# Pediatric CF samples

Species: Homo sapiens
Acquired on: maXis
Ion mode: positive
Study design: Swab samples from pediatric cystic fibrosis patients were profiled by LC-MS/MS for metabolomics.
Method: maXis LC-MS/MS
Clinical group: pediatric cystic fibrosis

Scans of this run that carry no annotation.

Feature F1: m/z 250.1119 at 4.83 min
101.0240:5 105.0326:73 106.0352:11 117.0383:7 135.0483:14 136.0505:7 137.0466:6 145.0123:12 163.0236:14 163.0748:15 181.0340:25 182.0391:5 183.0425:5 199.0448:100 200.0479:21 201.0442:16 203.0550:13 221.0647:28 222.0658:8 239.0745:50 240.0763:17 241.0725:14

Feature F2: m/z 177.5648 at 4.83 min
77.0402:6 96.9943:5 105.0328:100 105.0978:5 106.0322:3 107.0723:4 110.9713:5 112.9918:20 115.0055:4 116.9865:4 119.0443:4 120.0917:4 121.0885:4 130.9975:12 133.0159:18 133.0911:3 146.0396:3 147.0331:4 149.0130:7 151.0264:14 157.0136:3

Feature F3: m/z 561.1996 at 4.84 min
160.9902:7 178.9991:16 197.0122:19 215.0226:79 216.0236:4 233.0336:7 255.0508:5 261.1076:27 262.1130:5 277.0743:12 295.0843:49 296.0879:7 313.0954:51 314.1047:7 321.1674:4 323.0786:100 324.0837:20 325.0835:6 325.2026:5 326.0569:6 341.0916:66 342.0897:11

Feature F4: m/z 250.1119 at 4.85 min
97.0115:5 101.0240:5 105.0335:73 106.0367:11 117.0390:6 135.0489:16 163.0256:7 163.0748:16 173.0150:7 181.0328:22 183.0290:11 199.0444:100 200.0466:38 201.0414:19 203.0552:14 204.0594:6 205.0534:7 221.0628:44 222.0687:9 239.0751:76 240.0794:20 241.0773:24

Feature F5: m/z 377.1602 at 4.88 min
105.0337:30 160.9901:16 173.0468:12 177.0639:16 178.9998:31 191.0577:11 197.0110:40 197.0801:21 200.0545:10 209.0763:17 215.0224:31 233.0347:19 237.0424:12 249.1001:15 258.1011:100 259.1007:11 277.0777:25 295.0829:19 299.1156:9 305.0882:9 313.0959:52 314.0958:15

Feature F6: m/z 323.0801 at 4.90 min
98.9762:4 116.9993:5 121.0991:6 149.0063:6 149.9938:7 150.0271:5 160.9907:22 164.0853:6 173.1290:5 179.0013:53 197.0134:22 198.0139:4 202.0115:16 211.0907:4 215.0215:100 215.0847:4 216.0228:12 220.0254:5 233.0315:13 253.1256:4 255.0571:4 266.9106:5

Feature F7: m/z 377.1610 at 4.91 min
105.0334:22 160.9902:8 173.0495:4 179.0004:21 191.0591:12 197.0126:16 197.0830:34 198.0139:4 206.0903:6 209.0647:9 215.0216:65 216.0233:5 233.0308:5 255.0523:6 258.1010:100 259.1019:7 277.0746:26 278.0747:4 289.1309:5 295.0839:69 296.0839:5 313.0935:46

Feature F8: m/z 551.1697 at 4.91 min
160.9912:22 179.0055:6 197.0128:37 215.0205:97 237.0452:6 255.0508:12 261.1117:12 277.0765:25 295.0846:100 296.0885:7 313.0495:21 313.0940:100 314.1051:16 315.0532:8 331.0614:61 332.0760:7 333.0586:22 337.1084:6 341.0983:5 399.1111:14 417.1247:6 515.1950:5

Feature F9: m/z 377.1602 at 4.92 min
105.0330:18 145.0693:7 160.9915:14 179.0009:12 191.0589:6 197.0114:18 197.0815:29 206.0877:9 209.0677:12 215.0220:51 216.0218:3 233.0323:6 237.0413:4 255.0544:5 258.0995:100 259.1011:5 277.0734:20 295.0843:54 296.0876:8 313.0937:31 314.0972:4 319.0473:3

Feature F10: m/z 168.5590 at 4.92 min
77.0422:10 93.0607:5 96.9937:5 105.0339:100 106.0367:9 110.9737:5 111.9830:4 112.0134:4 112.9921:16 116.9602:4 133.0189:5 135.0499:8 138.0485:5 142.0522:5 148.9420:7 149.0059:5 151.0296:11 161.9819:7 165.0439:7 165.9965:6 166.0143:4 167.0353:6

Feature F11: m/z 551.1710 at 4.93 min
160.9899:10 179.0004:13 197.0118:24 215.0213:84 233.0313:7 237.0445:7 255.0495:8 261.1101:12 277.0747:35 278.0781:10 295.0840:74 296.0898:14 313.0491:27 313.0962:100 314.0986:9 315.0512:5 331.0611:83 332.0631:16 333.0563:24 399.1075:5 417.1189:10 515.1950:13

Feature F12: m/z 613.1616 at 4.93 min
191.0622:3 197.0150:5 215.0220:7 253.0029:6 261.1078:10 262.1144:3 271.0135:7 277.0758:9 295.0824:10 313.0944:12 314.1046:3 329.0819:5 355.1172:3 356.0522:3 358.2114:3 374.9962:3 375.0405:46 376.0434:6 377.0523:5 393.0510:100 394.0546:12 395.0567:3

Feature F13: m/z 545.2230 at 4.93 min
105.0337:3 163.0754:6 197.0823:6 199.0446:3 203.0553:6 221.0641:7 239.0756:17 240.0740:4 245.1047:3 258.1030:4 261.1048:9 279.1064:26 280.1083:8 297.1154:15 307.1017:100 307.1525:4 308.1032:24 309.0991:14 310.0817:4 337.1033:3 369.1919:2 399.1038:3

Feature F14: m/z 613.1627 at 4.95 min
191.0672:8 215.0228:6 245.1564:5 253.0046:6 261.1035:7 271.0183:16 289.0280:10 295.0841:17 310.7521:6 313.0929:10 335.0613:6 355.0441:9 369.1935:11 373.1809:12 375.0415:67 375.2083:23 376.0416:6 376.2076:7 377.1017:6 387.2092:10 393.0528:100 394.0526:29

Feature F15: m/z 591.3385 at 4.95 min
213.0995:3 231.1060:10 232.1149:2 241.1091:2 253.1326:3 261.1087:96 262.1104:15 271.1411:10 272.1382:4 273.1385:3 317.1991:6 335.2080:17 337.1989:5 351.1802:3 351.2105:6 353.2252:100 354.2252:26 355.2191:8 371.2276:30 372.2283:8 373.2253:6 387.2078:3

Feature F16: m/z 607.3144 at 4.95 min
229.0765:4 241.1112:2 247.0868:9 251.0941:2 261.1083:10 262.1138:3 269.1001:3 287.1140:12 289.1209:2 295.0854:2 333.1714:5 351.1812:16 352.1801:3 365.1359:4 366.1344:6 367.1449:3 367.2086:3 369.1942:49 370.1979:7 387.2046:100 388.2111:20 389.2195:3

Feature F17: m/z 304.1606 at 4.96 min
163.0264:16 179.0014:39 197.0107:75 199.0414:37 209.0651:15 211.0601:18 215.0213:100 221.0665:40 229.0739:32 231.0880:39 233.0322:19 237.0439:18 239.0760:56 242.0241:15 247.0888:77 251.0956:40 263.0804:53 269.1050:76 279.1079:25 281.0886:27 287.1167:66 295.0826:55

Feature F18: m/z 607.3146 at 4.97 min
211.0644:3 215.0257:5 229.0750:7 247.0827:7 248.0882:3 261.1052:15 269.1024:4 274.9903:3 287.1175:8 288.1178:5 351.1850:17 352.1808:4 365.1288:7 366.1352:8 367.1466:5 367.2055:4 369.1952:62 370.1972:13 387.2051:100 388.2090:31 389.2069:5 391.2032:4

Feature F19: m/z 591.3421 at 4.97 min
214.1162:2 231.1074:9 245.1150:2 253.1246:2 261.1098:75 261.1517:2 262.1127:9 271.1400:7 317.1927:4 335.2032:13 336.2040:3 351.1808:2 351.2134:4 352.2072:2 353.2269:100 354.2301:22 355.2199:2 355.2369:3 371.2278:17 372.2297:9 373.2245:3 387.1986:2

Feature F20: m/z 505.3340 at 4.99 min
179.0021:3 197.0130:6 215.0210:9 216.0232:3 257.1366:2 261.1073:27 262.1123:5 263.1526:2 264.1181:2 265.1433:4 265.1716:4 267.1272:4 267.1576:37 268.1595:8 272.1457:2 285.0640:3 296.0842:2 313.0871:2 351.1672:2 386.9886:2 465.1788:3 505.3345:100

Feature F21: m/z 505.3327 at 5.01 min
133.0649:5 178.9986:5 187.0746:5 215.0214:11 221.0923:5 221.1202:4 241.0821:4 261.1078:41 265.1415:5 265.1750:9 267.1552:100 269.1693:5 284.9623:5 293.1676:10 295.1830:4 313.0930:5 351.1815:8 369.1857:5 387.2004:7 444.6913:5 503.2793:5 505.3331:91

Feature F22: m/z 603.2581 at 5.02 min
126.0440:4 133.0871:3 183.1049:4 261.1094:26 261.1473:4 262.1119:14 277.0674:3 279.1031:3 305.2051:3 333.2479:4 337.1067:5 339.1335:4 355.1555:3 365.1342:100 365.1927:4 366.1371:24 366.1921:3 367.1408:6 369.1968:4 387.2128:6 407.0526:4 484.1949:3

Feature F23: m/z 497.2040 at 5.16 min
121.0677:2 129.0632:2 137.0552:3 175.1108:2 191.1088:2 193.1216:2 196.8680:2 235.1255:2 243.1121:2 259.0932:100 260.0959:16 261.1089:88 261.1521:3 262.1113:12 263.1202:2 263.1552:4 292.1213:2 317.1373:2 377.1506:3 397.0109:2 437.1761:9 497.1984:7

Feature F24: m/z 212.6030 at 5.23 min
81.0320:5 95.0494:4 97.9926:6 105.0337:100 106.0360:14 107.0334:5 109.0673:8 119.0415:5 125.0227:5 127.0871:4 133.1011:8 137.0987:4 149.0583:27 152.0230:5 167.0943:4 169.9912:4 171.0354:4 173.0132:5 183.0512:5 183.9561:4 202.0794:8 205.0417:9

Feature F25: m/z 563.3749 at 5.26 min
119.0927:4 179.0372:3 223.0954:3 233.0761:5 261.1082:6 271.0072:3 279.1437:3 285.0581:3 293.1801:5 309.1319:3 325.1636:3 325.1963:5 329.2588:3 337.1060:4 338.1056:6 351.2075:3 365.1443:3 412.1076:3 429.4344:3 466.9886:3 561.3487:6 563.3760:100

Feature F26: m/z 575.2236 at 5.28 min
131.0891:3 147.0746:4 175.0770:3 201.1242:5 261.1077:41 262.1148:9 269.1385:4 307.1675:3 334.9970:3 335.2151:5 337.1027:100 338.1055:20 361.1865:3 365.1274:21 366.1421:4 385.7833:3 437.2086:3 437.3029:3 462.9964:3 521.3110:3 573.2266:5 573.3461:3

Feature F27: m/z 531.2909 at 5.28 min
149.0984:6 173.1462:6 191.0775:7 201.0393:7 217.1187:6 233.1757:7 235.1331:9 251.1046:6 259.0920:10 261.1096:100 262.1097:18 295.1588:10 308.1548:8 321.0924:6 321.1690:6 337.1030:16 339.0841:6 346.1436:6 381.1945:6 437.1974:6 453.9987:8 529.2065:14

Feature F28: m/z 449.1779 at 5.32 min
93.0673:7 107.0829:7 131.0834:12 152.0632:6 215.0237:14 222.0582:7 226.0564:6 231.1080:7 237.1451:7 239.1133:6 261.1075:6 315.0898:7 333.0979:25 334.0704:6 335.2055:7 345.0161:5 348.2925:6 351.8705:7 380.1591:6 389.1229:6 431.2376:6 449.1738:100

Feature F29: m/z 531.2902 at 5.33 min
89.0605:9 119.0837:9 127.0728:7 179.1047:7 190.0428:8 244.9065:11 245.1540:7 251.1214:7 261.1100:100 263.1150:16 291.1567:9 293.1701:12 296.1523:7 297.1214:8 312.1709:8 320.1438:8 320.9293:7 332.1166:7 338.1036:9 425.1177:8 471.2764:8 494.1307:7

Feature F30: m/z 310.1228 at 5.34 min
91.0523:9 98.9914:9 100.0218:18 107.0483:8 109.0311:10 115.0599:7 116.0150:100 116.0636:8 117.0162:11 121.1016:10 123.0433:8 152.0441:9 166.9560:71 184.9741:8 202.9748:9 205.1242:8 215.1115:8 228.0946:9 231.0506:11 269.1035:7 288.1473:9 289.1353:10

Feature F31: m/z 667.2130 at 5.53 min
95.0471:2 147.0784:2 169.0964:4 181.0877:2 209.1293:2 227.1389:10 287.1629:2 335.2158:6 337.1024:53 337.1954:2 337.2278:2 338.1100:11 339.2044:2 353.0977:100 354.1022:14 355.1068:2 365.1284:2 489.2108:2 490.2085:2 549.2224:7 609.2493:14 610.2633:3

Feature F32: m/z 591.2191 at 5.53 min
99.0452:1 133.1034:2 155.0673:1 155.0860:1 247.1264:1 259.0889:2 261.1070:19 262.1141:5 263.1217:2 263.1604:3 277.1796:2 336.8623:1 337.1115:3 353.0985:100 354.1017:19 355.1050:4 371.0733:1 371.1494:2 409.0499:1 466.9344:1 521.2470:1 561.0541:1

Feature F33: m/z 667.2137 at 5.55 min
111.0849:2 169.0993:3 173.0986:2 175.1148:2 227.1433:15 228.1454:3 287.1573:2 335.2206:4 337.1017:51 338.1042:6 338.2046:2 339.1104:3 347.1861:2 353.0986:100 354.1015:20 369.1648:2 429.1886:3 489.2074:8 549.2278:11 550.2274:3 609.2472:25 610.2527:6

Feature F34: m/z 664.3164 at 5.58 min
129.0678:6 143.0836:5 149.0935:5 183.1131:6 185.1317:6 209.1323:5 227.1460:18 277.1041:7 287.1595:25 333.1705:5 333.2063:6 335.2220:8 337.1005:39 347.1833:8 353.0997:100 354.1012:10 361.1532:5 407.1988:10 425.2104:6 428.1339:5 429.1903:7 528.2562:5

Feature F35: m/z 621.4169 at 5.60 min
102.0646:2 107.0513:3 116.0739:3 160.9916:2 181.0489:2 227.1268:3 261.1021:3 278.0920:2 285.1300:2 289.1047:2 306.2498:2 353.0998:7 381.1313:3 399.2195:3 415.0692:2 428.1893:3 446.7638:2 452.1103:2 501.0870:2 528.7432:2 539.9987:2 621.4168:100

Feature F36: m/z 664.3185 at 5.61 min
95.0581:7 149.0520:6 169.0992:11 183.1151:5 227.1438:25 321.2012:12 333.2082:7 335.2155:7 337.1036:47 337.1936:8 338.1090:11 347.1835:9 348.1882:6 353.0973:100 354.1008:13 365.1349:8 367.1158:15 383.0735:6 429.9226:6 467.2224:6 475.9009:6 661.3472:8

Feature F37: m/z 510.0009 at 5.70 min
163.0757:8 173.0997:10 174.1314:9 177.0951:9 194.0319:10 249.1471:8 261.1089:100 262.1145:42 263.1588:8 293.2030:8 335.1313:8 343.1865:9 350.0000:8 351.1653:8 354.6821:10 369.2676:9 371.1992:9 376.0092:10 424.4839:20 480.4978:12 498.4910:14 507.4993:16

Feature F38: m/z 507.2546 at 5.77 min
105.0315:2 112.0512:2 213.1204:2 229.1425:2 230.1264:2 233.0771:2 245.9586:2 261.1089:100 262.1127:12 263.1165:4 267.1538:2 269.1354:15 270.2035:2 277.1673:2 280.0844:2 395.4803:3 401.1249:2 406.0498:2 428.9803:2 462.1218:2 504.3547:5 505.3224:2

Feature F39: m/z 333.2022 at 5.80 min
79.0558:10 105.0330:100 119.0829:8 122.0287:10 131.0841:11 132.9916:10 146.0838:10 149.0583:75 149.1368:11 162.9883:10 165.0427:9 167.0197:9 176.1232:12 179.0594:10 184.0044:12 189.1501:9 209.1377:8 233.0270:10 253.0974:14 272.9407:9 317.1964:8 331.2054:23

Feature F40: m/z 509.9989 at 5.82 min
165.0833:7 193.1588:9 233.0734:8 239.1509:7 261.1081:100 262.1119:32 263.1231:8 263.1575:8 267.1108:10 267.1571:9 269.1304:21 277.1700:10 316.2834:9 364.1888:8 393.0627:7 409.0556:8 437.2308:11 480.2357:8 480.4896:13 498.4897:20 507.4843:14 508.0087:8

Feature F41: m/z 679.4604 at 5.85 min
99.0440:1 116.9948:2 149.0816:1 177.1105:2 203.1436:1 225.0552:1 292.1244:2 333.1700:2 337.1009:8 365.1360:12 366.1426:3 373.0582:2 421.0745:1 439.7074:2 461.1457:1 472.6944:2 528.8309:1 537.2817:2 559.3159:2 563.8571:2 677.4390:3 679.4575:100

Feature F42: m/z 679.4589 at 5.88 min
177.1290:1 192.1455:1 221.1196:2 239.1229:1 261.1035:2 297.1500:2 299.1541:2 335.0830:2 337.1054:7 365.1366:16 366.1394:8 367.1089:3 367.1375:2 382.0469:1 416.0558:1 435.2702:1 481.1475:1 536.1559:2 571.2939:2 607.1838:2 677.4398:3 679.4576:100

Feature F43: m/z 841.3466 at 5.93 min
79.0525:2 155.0879:3 167.1045:3 189.1198:2 204.0702:2 217.0891:3 249.1509:3 279.1784:6 330.7599:3 379.2136:2 451.3332:2 464.1992:3 475.1992:2 497.2755:3 637.7312:3 661.2874:5 721.2993:8 722.3095:5 781.3206:23 782.3272:4 783.3106:4 841.3439:100

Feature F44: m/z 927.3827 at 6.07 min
134.0923:3 194.0848:2 217.0442:4 261.1074:4 301.1888:2 331.1937:5 365.2101:3 369.0910:4 532.1158:3 556.9122:3 646.0817:3 741.3309:2 807.3423:3 867.2568:2 867.3691:10 868.3613:6 869.3957:3 885.8917:2 922.0174:3 923.0143:23 924.0065:10 927.3855:100

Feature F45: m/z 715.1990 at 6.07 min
124.9260:2 149.0594:13 149.1340:2 159.1228:2 167.0070:2 217.0462:100 218.0486:13 219.0559:2 280.1312:3 348.1938:2 359.2692:2 365.0980:13 365.1327:4 365.1972:2 366.1020:6 366.1405:6 367.1435:5 369.0925:63 370.0994:12 401.2374:2 437.1289:2 713.2899:4

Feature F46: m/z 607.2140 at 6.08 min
105.0344:7 109.0344:7 124.0808:6 133.0860:11 149.0582:10 150.0712:7 204.0381:6 217.0470:52 218.0478:9 227.1356:6 235.0504:6 255.0895:7 261.1091:100 307.1000:7 340.1924:6 347.1618:7 365.1293:16 366.2084:6 369.0907:24 375.2707:7 397.1503:6 605.3854:42

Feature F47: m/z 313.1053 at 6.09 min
77.0364:4 81.0706:4 91.0521:4 94.0746:3 105.0331:100 106.0375:11 119.0861:4 132.0465:4 133.0965:5 136.0839:5 145.1136:4 149.0585:91 150.0607:4 161.0445:4 161.1380:6 163.0806:3 190.9819:4 211.0314:3 215.0156:7 215.0925:4 277.2073:3 278.2174:4

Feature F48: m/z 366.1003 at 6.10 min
95.0527:7 105.0326:100 106.0409:7 107.0800:7 135.0820:11 138.0541:9 141.0214:7 142.9014:7 149.0592:55 150.0634:13 152.9932:10 161.0117:7 161.0958:7 165.0033:8 180.9763:7 181.0472:18 184.0724:10 212.0737:7 215.0230:7 216.0285:11 287.0895:8 363.2924:7

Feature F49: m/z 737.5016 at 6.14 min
109.0637:2 146.0918:2 158.1033:2 175.0750:3 177.2285:2 217.0519:2 230.1343:2 259.0987:2 299.1609:2 318.2976:3 369.2237:2 381.1281:9 382.1314:5 397.1257:2 437.1883:7 438.1912:6 445.0692:2 453.2098:2 539.6734:2 552.6067:2 659.4273:2 737.5002:100

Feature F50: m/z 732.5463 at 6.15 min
115.0742:8 117.0904:21 146.8228:4 149.0916:4 151.0761:4 175.1342:20 177.0517:22 233.1720:8 282.2784:8 283.2807:4 316.2802:5 318.2981:100 319.3038:20 326.1179:4 337.1152:5 416.2191:4 437.1922:11 493.2350:5 521.1421:4 629.1873:4 716.5111:4 730.4147:8

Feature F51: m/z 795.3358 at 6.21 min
149.0619:4 159.1114:3 178.1331:4 211.0771:3 211.1453:5 259.1664:3 295.1656:4 297.1786:3 314.1803:4 325.0832:3 339.6962:4 381.1288:14 402.9104:4 437.1179:3 437.1889:100 438.1978:28 439.1992:11 548.9156:3 627.3488:4 653.3135:3 655.1956:4 737.2850:5

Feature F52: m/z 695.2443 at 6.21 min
211.1330:2 233.0743:2 259.1214:3 261.1207:3 311.2684:2 335.2236:3 337.1096:12 337.1592:2 337.2385:2 338.1138:6 341.1963:2 371.2232:3 381.1301:100 382.1288:29 383.1328:4 384.1366:3 395.1621:2 405.0086:2 429.9895:2 437.1881:5 619.6393:2 693.4816:2

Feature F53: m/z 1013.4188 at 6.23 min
105.0731:3 217.1200:4 233.0768:4 261.1122:4 281.1358:3 337.1093:3 347.1902:3 365.1334:3 381.1171:3 381.1584:3 451.2507:6 511.2515:3 512.2836:3 572.3394:3 576.3510:3 693.4009:3 953.3835:5 954.3917:6 955.4026:4 980.7602:6 1009.4726:4 1013.4230:100

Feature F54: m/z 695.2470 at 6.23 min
83.0506:2 124.0817:2 195.1009:2 321.1149:2 335.2157:4 337.1042:13 338.1093:3 344.1308:2 357.1381:2 371.2129:2 375.9304:2 378.1114:2 381.1295:100 381.1863:2 382.1334:20 383.1338:5 395.1611:2 476.9420:2 499.2464:2 594.2875:2 630.3473:2 693.4092:2

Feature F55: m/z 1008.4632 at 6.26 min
200.1073:16 201.1269:26 313.1905:16 331.2082:32 381.1289:19 391.2234:42 392.2307:20 451.2459:67 452.2423:21 469.2506:22 511.2723:100 512.2689:39 571.2889:53 572.2854:25 631.3054:43 691.3380:22 751.3709:19 811.3679:17 871.3784:21 872.4090:16 953.4145:20 1008.4583:17

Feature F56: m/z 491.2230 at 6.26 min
119.0888:8 149.0627:12 151.0681:8 157.0866:9 166.0912:8 184.0690:10 186.0530:11 213.1256:8 215.0205:7 243.0986:8 271.1217:36 287.1201:8 292.0103:8 294.1246:8 320.1472:9 351.2017:11 368.9614:10 370.1928:10 375.1413:42 489.2874:14 489.3411:8 491.2287:100

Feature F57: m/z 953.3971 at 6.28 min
143.0679:8 185.1313:7 210.1461:8 233.0750:8 269.1913:6 370.8448:7 381.1297:8 411.2271:6 417.0939:6 419.2937:7 446.6618:7 499.2292:7 501.2295:6 597.0791:8 599.0057:9 608.9013:7 624.0305:6 635.3041:7 642.3610:7 753.9324:7 895.4464:8 953.3987:100

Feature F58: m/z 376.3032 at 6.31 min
102.9242:9 105.0336:100 118.0473:7 121.0281:100 121.0589:8 136.9206:10 137.0247:13 148.0823:7 149.0580:16 154.9319:13 163.0734:21 172.9375:8 173.0166:7 179.0710:28 181.0371:7 190.9506:15 208.9649:8 233.1525:7 245.0486:8 285.9809:10 341.1269:16 359.1452:9

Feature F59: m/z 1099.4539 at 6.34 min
107.0489:7 157.0922:6 205.1187:6 233.1303:6 337.1076:18 338.0984:12 339.1126:5 357.2146:9 379.1213:7 457.2743:7 474.7356:6 537.2800:6 619.1843:5 619.2281:6 627.3601:5 657.3871:6 810.3393:6 862.8360:6 874.3004:7 940.7690:6 1039.4136:5 1099.4575:100

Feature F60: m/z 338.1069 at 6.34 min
91.0583:25 105.0347:100 106.0396:35 110.1050:24 135.0766:26 149.0567:34 151.9776:28 152.0726:33 160.9870:20 178.9687:20 190.9376:29 201.0373:20 204.0755:33 205.1280:25 215.0216:79 216.1749:31 219.0113:36 227.1800:26 257.1046:21 260.1177:23 280.2680:21 338.1073:63
